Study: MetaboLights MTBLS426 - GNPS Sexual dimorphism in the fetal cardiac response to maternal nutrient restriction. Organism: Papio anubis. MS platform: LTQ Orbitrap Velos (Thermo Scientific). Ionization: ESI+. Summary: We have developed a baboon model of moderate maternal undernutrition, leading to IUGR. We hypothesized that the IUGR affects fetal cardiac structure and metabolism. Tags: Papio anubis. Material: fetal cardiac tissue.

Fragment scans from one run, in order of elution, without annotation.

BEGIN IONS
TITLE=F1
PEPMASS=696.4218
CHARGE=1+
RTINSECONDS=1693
184.0673 2
258.1691 6
263.0712 13
276.2270 5
341.3236 14
356.1358 16
374.2247 8
412.1807 52
413.1118 3
430.1881 90
431.1560 3
463.4658 3
490.4766 11
511.4615 3
529.6128 10
547.5385 83
548.5687 3
555.4784 6
598.5608 100
599.5354 12
616.6497 16
637.5426 5
653.5746 7
664.6891 3
678.5491 13
679.6032 5
END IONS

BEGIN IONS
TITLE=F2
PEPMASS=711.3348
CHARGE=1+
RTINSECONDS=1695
183.9712 100
215.0964 12
370.2536 13
426.3488 12
457.4409 15
490.8647 18
525.4841 17
535.7256 12
566.3010 18
569.5367 13
570.4775 30
576.4079 18
585.6505 18
611.4731 31
612.4817 19
613.5008 42
637.8109 13
639.8884 18
651.3824 37
652.4944 17
653.5399 36
667.3062 16
668.6469 24
682.1311 20
684.7465 13
692.5840 19
693.6284 40
702.6720 12
END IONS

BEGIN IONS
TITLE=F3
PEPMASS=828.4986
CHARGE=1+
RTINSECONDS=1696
184.0069 15
313.3141 12
341.3901 15
397.4138 6
437.4636 5
439.4955 8
520.5704 5
626.5402 7
638.5596 8
643.6750 5
651.5814 6
655.5751 5
656.5599 36
669.6231 21
680.6241 6
687.5991 50
710.5906 5
730.7735 8
756.6690 7
769.6298 63
776.6589 10
778.7115 9
784.7559 5
792.6346 31
794.6739 9
796.7239 6
810.7268 100
811.5784 6
END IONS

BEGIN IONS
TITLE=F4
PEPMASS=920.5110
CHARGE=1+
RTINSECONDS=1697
341.3301 64
395.3890 4
425.3344 100
426.0164 4
439.4851 6
451.4739 7
471.5438 8
477.5389 4
505.5800 8
548.4747 12
566.4879 9
612.4361 9
628.6559 4
638.3712 6
684.4853 11
692.6818 5
728.4167 4
735.7712 8
779.6240 13
796.6384 6
848.7509 4
860.8214 5
861.7302 8
884.7082 16
886.6516 6
888.6691 6
902.0293 7
902.6786 66
END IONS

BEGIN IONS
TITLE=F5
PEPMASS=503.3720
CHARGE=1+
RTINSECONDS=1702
485.4927 100
486.5156 36
END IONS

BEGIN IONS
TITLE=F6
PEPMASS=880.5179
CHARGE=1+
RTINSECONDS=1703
95.0854 4
99.0439 4
107.0492 3
125.0004 2
129.0552 4
155.0097 3
173.0808 39
184.0732 100
185.0772 2
201.0758 8
241.1063 2
294.3156 6
310.3109 3
329.1230 3
341.3042 16
392.2935 9
395.3133 5
439.3416 12
507.3675 13
697.5012 23
739.5126 5
821.4902 7
END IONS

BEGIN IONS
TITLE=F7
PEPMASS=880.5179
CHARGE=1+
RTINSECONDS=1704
329.1880 8
341.3815 24
392.3425 61
439.4199 23
453.4078 7
470.2462 6
480.2598 6
489.3714 11
507.4711 26
521.5153 11
564.5620 9
579.5473 7
580.5958 6
582.4786 8
594.3922 6
612.4009 10
630.5598 7
648.4744 11
702.5455 7
720.5826 18
739.5428 37
821.6210 50
830.7597 6
837.6557 12
844.6620 35
846.7449 7
848.6686 13
862.6979 100
END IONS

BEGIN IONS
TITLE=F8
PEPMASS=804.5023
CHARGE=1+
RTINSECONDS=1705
183.9806 17
313.2936 41
364.3927 13
491.4835 23
545.4966 23
557.5673 13
563.5063 16
611.6115 15
614.5474 24
619.6840 19
621.5493 16
627.6261 16
629.6362 23
645.5143 30
654.5181 11
663.6095 69
698.6678 20
706.7046 9
734.6413 30
736.6091 10
745.6533 48
752.6309 35
754.6702 11
768.5913 29
770.5085 48
772.7360 9
786.0120 17
786.6301 100
END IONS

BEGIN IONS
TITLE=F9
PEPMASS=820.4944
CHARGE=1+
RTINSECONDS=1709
184.0643 8
225.0400 5
266.1857 10
267.1815 3
279.2531 3
296.0770 3
313.3795 4
364.2595 93
431.3841 3
438.4188 4
457.2936 11
536.4199 5
558.5919 4
576.5204 4
580.4589 6
582.4351 10
588.4921 6
602.5065 6
635.7252 5
650.5481 3
660.4703 6
679.6444 20
733.5027 3
761.6924 10
784.7190 10
786.7161 3
788.5874 4
802.5843 100
END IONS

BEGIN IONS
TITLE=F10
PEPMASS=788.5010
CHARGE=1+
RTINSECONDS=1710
184.0001 60
185.0199 4
266.3266 7
296.0243 15
307.1440 5
325.1993 6
364.2859 51
373.2663 5
389.3842 11
391.2457 7
407.4059 32
416.2587 9
425.3768 9
434.2717 4
512.4557 4
530.4247 12
548.4550 16
603.5651 20
614.4839 4
629.6461 4
647.5488 22
700.6777 4
729.6187 11
734.5760 4
736.6122 7
752.6396 11
754.6255 26
770.6240 100
END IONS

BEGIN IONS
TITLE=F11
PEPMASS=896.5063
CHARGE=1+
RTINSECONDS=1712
95.0854 5
99.0438 8
109.1012 4
111.1167 2
123.1163 2
142.0863 3
155.0104 4
173.0808 8
184.0732 44
227.1265 2
267.2680 4
310.3100 6
341.3048 29
395.3140 8
439.3416 100
451.3418 11
485.3481 6
583.3849 2
625.4088 7
712.5297 2
713.4954 9
749.4006 13
808.4662 2
837.4877 4
END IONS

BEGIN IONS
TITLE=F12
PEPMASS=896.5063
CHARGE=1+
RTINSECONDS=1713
341.3079 46
366.2266 4
395.4475 8
439.4009 100
451.3753 17
453.4229 8
465.5252 6
485.4058 16
499.4693 4
523.4478 5
562.4960 14
574.5581 5
580.4675 17
583.4821 13
626.5328 5
655.2462 4
706.5524 9
711.8261 7
724.5511 36
755.5715 57
808.7094 5
836.6727 8
837.7057 67
846.7042 6
860.5869 7
862.6987 6
864.6576 10
878.7382 39
END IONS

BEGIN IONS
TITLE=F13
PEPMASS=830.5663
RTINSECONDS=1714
184.0115 21
313.3881 4
339.3461 6
341.4028 4
392.4165 6
520.4073 3
548.3486 16
571.6016 3
589.6659 3
590.5512 4
601.5387 3
653.8261 4
655.6490 3
656.5667 3
671.6758 15
674.6865 5
688.8124 3
689.6385 29
730.6415 4
742.6271 94
760.8544 3
771.6451 13
776.6833 6
778.6293 10
794.6389 21
796.6867 18
798.8041 4
812.6652 100
END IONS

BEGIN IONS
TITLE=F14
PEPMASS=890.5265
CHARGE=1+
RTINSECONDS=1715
183.9868 14
341.3905 21
425.4161 18
465.4598 8
508.3987 9
589.4903 10
601.6064 18
606.5558 12
631.6337 12
639.6083 10
645.7518 9
672.5626 11
700.6052 10
701.6913 12
705.7131 10
712.6163 8
718.5601 14
730.5502 61
736.5955 18
744.5951 15
749.6412 54
754.6507 15
772.5384 16
774.6564 9
854.7013 16
856.6839 9
858.6381 10
872.6051 100
END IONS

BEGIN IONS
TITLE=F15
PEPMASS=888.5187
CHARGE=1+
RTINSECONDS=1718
91.0537 3
95.0849 4
105.0693 4
109.0644 2
109.1010 3
117.0695 3
129.0701 2
131.0853 3
133.0646 4
143.0855 3
147.0797 3
155.0102 3
159.0642 2
184.0731 100
187.1120 3
211.1112 2
267.2684 2
271.1319 2
310.3122 4
341.3047 30
395.3138 2
425.3258 17
587.3823 4
601.3951 2
611.4337 2
629.4414 9
705.5132 3
746.5301 2
END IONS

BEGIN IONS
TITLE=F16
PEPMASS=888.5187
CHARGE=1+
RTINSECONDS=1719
341.4055 31
425.4438 20
465.4490 5
545.5256 5
599.5792 25
611.4487 5
625.6179 6
626.5955 5
629.6270 15
632.5143 5
637.5674 10
643.6487 14
656.5320 5
698.5065 6
722.5980 12
728.5637 6
729.5925 6
734.5566 16
747.6812 39
748.5483 5
752.6058 10
760.6461 5
770.6766 11
829.7005 7
852.6362 9
854.6635 5
856.7244 6
870.6016 100
END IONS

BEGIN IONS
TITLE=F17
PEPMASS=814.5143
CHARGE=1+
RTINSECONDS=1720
183.9925 23
185.1002 2
291.2537 2
341.3349 6
389.3426 3
390.3029 3
392.3790 2
407.3266 3
530.3318 2
556.3423 2
574.5002 5
591.5779 10
629.6307 17
655.5860 13
673.5741 99
674.6138 8
714.4827 10
753.6745 2
754.5986 12
755.6079 15
760.5095 3
770.6876 13
771.6298 4
778.6363 16
780.6946 4
782.6401 3
795.7014 14
796.6501 100
END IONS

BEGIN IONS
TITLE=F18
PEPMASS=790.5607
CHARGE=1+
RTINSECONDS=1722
184.0037 31
364.3780 2
550.4614 3
605.7515 27
649.7090 7
650.6584 7
660.6186 3
662.6318 3
680.6846 4
690.6047 5
731.7157 3
754.6385 12
756.6650 6
771.5497 2
772.6862 100
773.8456 2
END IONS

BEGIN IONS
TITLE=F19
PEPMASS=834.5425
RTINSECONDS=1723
184.0349 10
342.3713 8
378.3633 6
481.5226 6
573.5363 4
574.5500 17
575.5445 42
592.6788 5
593.6370 20
649.6417 10
657.7763 10
659.7217 4
664.5888 6
674.7208 6
675.6594 34
693.6731 36
698.6243 10
715.9521 5
716.6411 17
775.5379 60
776.6389 5
780.6248 5
782.7878 9
791.7373 7
798.6751 32
800.6643 47
802.7210 6
816.6655 100
END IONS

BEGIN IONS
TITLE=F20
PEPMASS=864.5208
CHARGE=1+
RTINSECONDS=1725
95.0853 8
107.0491 6
121.0647 16
149.0599 12
155.0104 7
159.0804 12
163.0754 29
175.0752 7
177.0910 9
184.0732 43
187.0753 11
203.1069 8
205.0859 13
219.1015 6
223.0966 7
231.1013 7
248.1279 8
267.1228 7
267.2682 8
310.3103 11
341.3049 100
395.3155 41
439.3412 9
533.3835 22
545.3837 19
559.3989 6
563.3939 56
571.3992 10
END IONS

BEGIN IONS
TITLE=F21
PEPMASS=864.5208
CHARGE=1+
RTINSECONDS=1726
341.3120 53
439.3862 19
464.3581 11
479.4310 10
533.4480 97
545.4307 31
559.4696 20
563.4716 54
571.4723 61
577.4802 48
587.5287 7
656.4598 51
657.4571 11
668.4913 48
674.4456 37
675.5118 16
682.4480 22
686.4457 36
694.4576 33
700.4554 12
704.4785 59
705.6483 12
712.4952 10
718.4816 17
723.5869 81
794.5511 9
828.5472 8
846.5573 100
END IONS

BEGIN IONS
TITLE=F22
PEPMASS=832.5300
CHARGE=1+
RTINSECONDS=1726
95.0853 3
124.9998 2
149.0593 3
155.0103 3
173.0962 2
184.0732 100
185.0768 4
215.1427 2
255.1745 3
273.1848 2
299.2002 6
310.3103 4
315.1951 4
317.2106 3
340.2278 3
341.3047 52
358.2380 4
395.3155 5
603.4255 11
639.4973 4
657.5082 18
673.5054 4
691.5133 9
743.4687 4
744.4771 11
END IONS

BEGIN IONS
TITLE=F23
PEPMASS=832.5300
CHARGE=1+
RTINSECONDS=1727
183.9971 3
233.0845 3
341.3182 24
464.3090 4
573.4984 100
591.4969 32
637.6912 2
655.5974 14
657.5950 7
673.5732 43
691.5991 43
696.5212 18
714.5520 22
744.5763 5
771.5462 3
773.6572 3
778.7260 4
780.6760 11
796.6097 32
798.5724 49
814.5755 68
END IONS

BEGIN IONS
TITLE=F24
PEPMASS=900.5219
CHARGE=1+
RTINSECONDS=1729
425.5197 12
505.4923 11
585.6060 81
597.5931 19
611.7354 11
621.6425 13
639.6072 52
640.6414 36
654.8153 10
679.6403 12
688.5966 12
697.6615 28
715.6558 89
752.7298 40
764.8396 9
782.6613 15
802.7719 12
812.8320 9
840.7384 12
841.7052 35
842.7296 13
848.6609 17
850.7667 12
864.8109 19
866.8325 15
868.6754 25
882.7045 100
883.8379 10
END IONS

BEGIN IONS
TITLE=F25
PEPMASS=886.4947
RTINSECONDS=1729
164.0085 11
184.0730 100
341.3056 9
443.2528 10
461.3274 10
527.3701 27
555.3647 27
559.3016 16
573.3787 8
585.3758 76
599.3907 48
602.3403 9
603.3868 12
617.3993 7
625.3459 13
629.4041 8
653.3392 16
683.3526 72
690.3743 19
696.3782 8
697.3688 21
701.5378 9
703.4962 11
708.3791 7
726.3945 35
745.5198 18
827.4869 12
843.4991 14
END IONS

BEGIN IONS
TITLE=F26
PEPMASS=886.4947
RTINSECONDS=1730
585.5658 9
602.4700 28
648.5217 9
654.5195 21
668.4999 40
678.4897 47
683.6386 31
686.5905 10
690.4943 100
696.5085 59
697.5106 31
701.6873 45
704.4617 30
708.5088 50
714.5731 13
722.5920 13
726.5388 95
734.4963 11
740.5131 74
745.7083 20
763.6215 18
770.6187 14
808.6648 14
827.5431 44
843.5793 33
850.5721 28
852.6677 20
868.7503 76
END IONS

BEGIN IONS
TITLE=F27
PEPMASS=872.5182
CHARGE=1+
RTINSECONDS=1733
184.0153 12
390.4595 4
392.3632 19
481.3943 6
604.4054 4
687.6571 4
700.6714 26
712.7080 7
726.7209 4
731.7031 21
748.4553 4
754.6877 27
756.7955 5
760.7122 4
766.7366 5
782.8058 6
784.7785 5
804.7626 8
812.7107 10
813.6550 24
820.7177 4
822.7037 16
829.6853 5
836.6857 22
838.8531 11
840.7442 14
854.6769 100
855.6531 7
END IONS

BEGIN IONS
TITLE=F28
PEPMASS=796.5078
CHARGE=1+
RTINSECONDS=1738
184.0836 10
333.3168 2
364.3645 3
389.3107 11
390.3456 32
392.4233 2
407.3591 37
433.4303 5
464.5313 3
530.3675 4
556.4778 4
573.5837 5
611.6352 17
637.6418 3
655.6790 28
735.7480 3
737.7211 11
753.0623 3
753.8934 2
760.6403 18
778.5929 100
779.6098 3
END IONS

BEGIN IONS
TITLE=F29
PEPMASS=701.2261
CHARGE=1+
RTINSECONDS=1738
146.9706 33
147.1156 2
175.0149 3
184.0730 32
231.0801 2
244.9464 3
302.9684 5
320.9787 7
359.0313 3
377.0409 77
400.9442 3
433.1032 14
457.0069 18
513.0678 2
533.0392 8
589.1007 73
645.1638 100
701.2267 34
END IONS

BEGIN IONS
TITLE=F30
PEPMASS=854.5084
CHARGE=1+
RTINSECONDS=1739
120.9660 3
125.0000 5
146.9813 2
164.0082 6
184.0731 100
341.3028 4
345.2021 3
443.2521 7
461.2633 2
583.3924 5
607.3959 5
625.4066 79
643.4172 11
671.4805 8
679.4930 3
695.4819 8
705.3750 3
713.4971 14
723.3826 28
766.4274 3
END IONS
